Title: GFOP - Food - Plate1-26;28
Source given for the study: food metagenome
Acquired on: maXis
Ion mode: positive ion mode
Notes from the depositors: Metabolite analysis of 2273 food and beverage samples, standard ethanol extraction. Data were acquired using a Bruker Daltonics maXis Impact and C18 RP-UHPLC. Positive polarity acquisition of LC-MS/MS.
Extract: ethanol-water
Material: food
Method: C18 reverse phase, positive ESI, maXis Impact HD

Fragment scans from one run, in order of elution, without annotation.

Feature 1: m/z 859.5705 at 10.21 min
115.0730 | 1 / 117.0895 | 3 / 157.1022 | 2 / 172.1053 | 2 / 175.1313 | 3
184.0698 | 2 / 291.2109 | 1 / 361.2144 | 1 / 375.2259 | 1 / 389.2529 | 3
419.2603 | 2 / 447.2816 | 2 / 477.2950 | 2 / 505.3270 | 2 / 535.3403 | 3
563.3722 | 2 / 577.5148 | 1 / 593.3775 | 1 / 621.4122 | 1 / 651.4195 | 3
679.4475 | 1 / 680.4460 | 1 / 709.4540 | 1 / 710.4727 | 1 / 767.4993 | 2
825.5406 | 1 / 856.6691 | 1 / 859.5753 | 100

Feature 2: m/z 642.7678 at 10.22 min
87.0446 | 57 / 133.0882 | 59 / 157.1008 | 42 / 175.1305 | 82 / 177.1083 | 49
203.0527 | 65 / 363.1923 | 44 / 389.2465 | 87 / 403.2375 | 50 / 433.2509 | 42
435.2483 | 45 / 447.2859 | 67 / 475.7988 | 58 / 505.3247 | 44 / 563.3706 | 62
593.3766 | 41 / 621.4217 | 48 / 639.4136 | 100 / 639.6520 | 61 / 639.7488 | 43
640.3949 | 64 / 640.9345 | 47

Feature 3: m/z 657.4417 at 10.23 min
117.0900 | 100 / 133.0830 | 46 / 144.0749 | 53 / 157.1208 | 85 / 177.1075 | 53
363.1871 | 46 / 367.2170 | 45 / 380.2420 | 49 / 389.2416 | 61 / 396.2375 | 58
425.2454 | 70 / 447.2881 | 82 / 505.3146 | 47 / 541.3359 | 46 / 551.3363 | 51
563.3758 | 73 / 621.4064 | 95 / 653.3983 | 56 / 654.0896 | 84 / 654.4271 | 74

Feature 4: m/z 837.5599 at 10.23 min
87.0411 | 1 / 99.0792 | 1 / 101.0596 | 1 / 115.0747 | 1 / 117.0897 | 3
157.1196 | 3 / 175.1291 | 2 / 184.0715 | 3 / 233.1754 | 1 / 291.2131 | 1
375.2288 | 2 / 389.2439 | 2 / 433.2526 | 2 / 447.2890 | 3 / 448.2863 | 2
505.3279 | 3 / 549.3557 | 3 / 563.3661 | 2 / 607.3870 | 3 / 621.4058 | 2
622.4102 | 1 / 665.4340 | 2 / 679.4496 | 2 / 680.4496 | 1 / 723.4763 | 3
737.4793 | 1 / 834.8516 | 2 / 837.5587 | 100

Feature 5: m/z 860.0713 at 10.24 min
99.0791 | 4 / 117.0925 | 3 / 157.1010 | 3 / 161.1154 | 3 / 184.0715 | 4
215.1427 | 3 / 361.2208 | 4 / 419.2563 | 3 / 447.2787 | 3 / 505.3222 | 3
535.3375 | 3 / 621.4090 | 2 / 679.6736 | 3 / 709.4609 | 4 / 825.5328 | 3
860.0733 | 100

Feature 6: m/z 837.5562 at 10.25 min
99.0792 | 2 / 108.0855 | 1 / 115.0721 | 1 / 117.0888 | 4 / 159.1359 | 1
175.1314 | 4 / 179.1137 | 1 / 184.0721 | 2 / 331.2043 | 1 / 375.2278 | 2
389.2468 | 3 / 433.2689 | 3 / 447.2848 | 2 / 491.3051 | 3 / 505.3264 | 2
549.3474 | 2 / 550.3574 | 2 / 563.3697 | 2 / 607.3876 | 1 / 621.4042 | 1
622.4036 | 2 / 665.4325 | 2 / 679.4457 | 2 / 723.4688 | 2 / 724.4727 | 1
737.4844 | 2 / 781.4924 | 2 / 837.5574 | 100

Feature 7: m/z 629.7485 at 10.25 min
108.0840 | 4 / 117.0899 | 7 / 133.0846 | 4 / 136.0483 | 5 / 157.1200 | 6
233.1701 | 3 / 375.2168 | 4 / 389.2489 | 4 / 419.2422 | 3 / 447.2857 | 6
526.3262 | 4 / 535.3416 | 4 / 627.9043 | 8 / 628.1440 | 11 / 629.7414 | 100

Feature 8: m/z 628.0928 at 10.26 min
115.0734 | 75 / 117.0913 | 50 / 133.0846 | 71 / 157.1204 | 44 / 344.2090 | 41
352.2064 | 48 / 405.2410 | 50 / 435.2511 | 81 / 438.2837 | 50 / 439.2735 | 47
447.2860 | 40 / 449.2671 | 39 / 468.7907 | 62 / 505.3351 | 41 / 519.3203 | 40
535.3326 | 48 / 543.0098 | 37 / 549.3562 | 36 / 563.3685 | 44 / 625.0203 | 100
625.3895 | 55

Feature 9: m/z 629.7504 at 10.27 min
89.0587 | 2 / 99.0814 | 4 / 108.0838 | 3 / 117.0894 | 4 / 157.1180 | 5
175.1272 | 2 / 190.9009 | 2 / 233.1691 | 2 / 377.2130 | 2 / 380.2400 | 3
388.2432 | 2 / 389.2428 | 4 / 391.2209 | 3 / 429.2875 | 3 / 435.2477 | 2
439.2791 | 2 / 447.2528 | 2 / 447.2886 | 5 / 468.2940 | 2 / 505.3328 | 3
506.3224 | 2 / 507.3054 | 2 / 551.3320 | 2 / 563.3660 | 6 / 621.4111 | 3
623.3799 | 2 / 628.1433 | 4 / 629.7429 | 100

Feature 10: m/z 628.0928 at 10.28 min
87.0436 | 47 / 117.0892 | 63 / 157.1052 | 52 / 166.1293 | 44 / 175.1362 | 73
177.1116 | 44 / 190.9006 | 41 / 380.2436 | 57 / 389.2462 | 96 / 410.2658 | 56
433.2712 | 43 / 435.2479 | 54 / 439.2676 | 80 / 447.2907 | 83 / 448.2840 | 41
495.3057 | 42 / 505.3268 | 52 / 506.3264 | 45 / 507.3176 | 41 / 526.3400 | 56
549.3639 | 58 / 551.3347 | 47 / 563.3582 | 85 / 564.3885 | 45 / 623.3929 | 87
625.0244 | 100 / 625.3958 | 64

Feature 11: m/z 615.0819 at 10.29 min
108.0836 | 95 / 117.0901 | 91 / 133.0877 | 100 / 175.1373 | 56 / 233.1701 | 75
331.2054 | 58 / 389.2456 | 99 / 405.2397 | 50 / 449.2794 | 51 / 491.3098 | 54
505.3241 | 69 / 611.4045 | 62 / 611.8849 | 80

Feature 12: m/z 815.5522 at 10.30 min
99.0792 | 1 / 115.0742 | 1 / 117.0903 | 4 / 157.1205 | 2 / 175.1319 | 3
184.0722 | 12 / 186.1259 | 2 / 215.1417 | 1 / 233.1721 | 2 / 313.2000 | 1
331.2047 | 1 / 389.2450 | 4 / 390.2492 | 1 / 445.2733 | 1 / 447.2879 | 4
448.2877 | 1 / 505.3299 | 2 / 506.3332 | 1 / 563.3679 | 4 / 621.4116 | 4
622.4149 | 2 / 679.4470 | 4 / 680.4569 | 1 / 737.4930 | 2 / 738.4968 | 2
795.5343 | 2 / 796.5328 | 1 / 815.5495 | 100
